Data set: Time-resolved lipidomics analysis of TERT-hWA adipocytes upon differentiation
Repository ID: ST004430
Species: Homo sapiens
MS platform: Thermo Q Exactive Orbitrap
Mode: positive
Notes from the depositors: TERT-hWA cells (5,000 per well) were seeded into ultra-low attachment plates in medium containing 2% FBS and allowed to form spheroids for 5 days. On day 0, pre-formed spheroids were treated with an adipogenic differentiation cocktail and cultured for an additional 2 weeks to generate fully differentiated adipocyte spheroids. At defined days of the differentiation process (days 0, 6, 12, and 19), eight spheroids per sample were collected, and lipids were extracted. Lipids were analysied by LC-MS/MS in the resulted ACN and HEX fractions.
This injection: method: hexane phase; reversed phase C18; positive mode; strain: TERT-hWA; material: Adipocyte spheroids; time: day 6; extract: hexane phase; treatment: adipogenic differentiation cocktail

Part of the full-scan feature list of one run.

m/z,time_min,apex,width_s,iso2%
528.8573,33.08,8.8e3,11,-
472.8370,33.08,8.6e3,22,-
298.1871,33.08,7.1e3,33,-
346.8895,33.13,5.7e4,38,18
566.8309,33.13,4.2e4,30,-
470.8919,33.13,3.1e4,38,-
312.8521,33.13,1.9e4,49,-
640.7763,33.13,1.6e4,22,-
624.7954,33.13,1.3e4,16,-
680.8110,33.13,1.2e4,25,-
432.8002,33.13,1.2e4,27,-
690.8320,33.13,1.1e4,25,-
390.8143,33.13,1.0e4,22,-
748.7977,33.13,9.1e3,14,-
458.8022,33.13,9.0e3,14,-
314.8475,33.13,8.8e3,30,-
425.9007,33.13,7.9e3,11,-
402.9036,33.18,3.7e4,66,-
420.8342,33.18,2.2e4,30,-
330.9040,33.18,1.2e4,27,-
262.9164,33.18,1.1e4,38,-
317.8865,33.18,9.2e3,44,-
318.9386,33.18,9.2e3,22,-
388.3434,33.18,8.6e3,14,-
356.1931,33.18,8.2e3,44,-
328.2343,33.18,7.9e3,52,-
278.9018,33.22,6.6e4,55,19
612.8231,33.22,1.7e4,36,-
696.7885,33.22,1.6e4,30,-
436.8550,33.22,1.3e4,79,-
578.7448,33.22,1.2e4,85,-
404.8491,33.22,1.1e4,19,-
330.8638,33.27,2.8e4,63,-
408.8607,33.27,2.0e4,41,-
285.8913,33.27,1.2e4,55,-
472.7960,33.27,1.1e4,30,-
448.7852,33.27,1.1e4,22,-
308.8485,33.27,1.1e4,41,-
520.7728,33.27,1.1e4,36,-
562.7607,33.27,8.6e3,11,-
